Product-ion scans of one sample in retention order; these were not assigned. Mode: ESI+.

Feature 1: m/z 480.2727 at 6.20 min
- Tall (above 20% of base peak): 339.263; 184.059; 104.098; 124.990; 340.266; 308.271; 181.012
- Medium (5-20%): 240.080; 166.049; 341.243; 154.998; 265.232; 309.272; 216.046

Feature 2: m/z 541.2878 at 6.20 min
- Tall (above 20% of base peak): 485.227; 104.098; 339.264
- Medium (5-20%): 146.970; 486.229; 504.306; 184.058
- Short (below 5%): 475.176; 339.193; 541.289; 340.268; 105.100; 321.183; 162.933

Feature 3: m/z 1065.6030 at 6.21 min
- Tall (above 20% of base peak): 544.295; 104.098; 485.226; 545.300
- Medium (5-20%): 522.313; 486.227; 1065.601; 184.059; 546.306; 523.317
- Short (below 5%): 105.101; 536.331; 801.936; 978.472

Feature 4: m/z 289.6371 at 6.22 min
- Tall (above 20% of base peak): 184.057; 255.998; 240.079; 258.986; 269.987; 209.913; 230.928; 237.972; 104.099; 214.929; 251.947; 124.992; 284.994; 199.958

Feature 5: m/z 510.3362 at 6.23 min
- Tall (above 20% of base peak): 184.066
- Medium (5-20%): 510.336; 104.103; 124.995; 327.277
- Short (below 5%): 185.069; 492.325; 258.099; 339.279; 155.003

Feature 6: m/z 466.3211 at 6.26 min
- Tall (above 20% of base peak): 327.283; 296.290
- Medium (5-20%): 328.287; 173.019; 98.982; 155.007
- Short (below 5%): 253.247; 216.059; 271.259; 292.293

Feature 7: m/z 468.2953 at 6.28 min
- Tall (above 20% of base peak): 327.279; 296.285
- Medium (5-20%): 328.282; 155.005; 173.015
- Short (below 5%): 253.244; 98.981; 329.284; 216.055; 297.288; 142.021; 271.255; 95.082

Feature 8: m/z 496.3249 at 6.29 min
- Tall (above 20% of base peak): 184.067
- Medium (5-20%): 104.103; 496.322; 124.994; 478.315; 258.103; 185.074; 313.264
- Short (below 5%): 166.056; 121.096; 213.931; 493.292; 155.007; 172.989

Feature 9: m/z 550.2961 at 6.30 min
- Tall (above 20% of base peak): 184.068; 367.274
- Medium (5-20%): 365.292; 378.287; 368.273; 155.005; 121.099; 185.069
- Short (below 5%): 104.103; 367.342; 463.200; 366.300; 124.996; 98.979

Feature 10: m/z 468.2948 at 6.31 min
- Tall (above 20% of base peak): 327.278; 328.282; 296.285
- Medium (5-20%): 155.006; 297.288; 329.287
- Short (below 5%): 173.015; 98.980; 253.245; 109.098; 142.020

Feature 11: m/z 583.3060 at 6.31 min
- Tall (above 20% of base peak): 155.005; 341.294; 184.067
- Medium (5-20%): 98.980; 267.258; 421.259; 342.298; 95.082; 317.053; 109.097; 429.307; 243.017
- Short (below 5%): 136.925; 343.300

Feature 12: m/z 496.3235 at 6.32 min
- Tall (above 20% of base peak): 184.067
- Medium (5-20%): 496.324; 104.103; 185.069; 292.292; 313.264; 124.995; 494.305
- Short (below 5%): 155.007; 166.058; 310.299; 478.314; 216.058; 293.298

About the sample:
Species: Homo sapiens
MS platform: maXis
Material: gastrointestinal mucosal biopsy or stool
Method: organic extract, maXis
Dataset: Human dataset
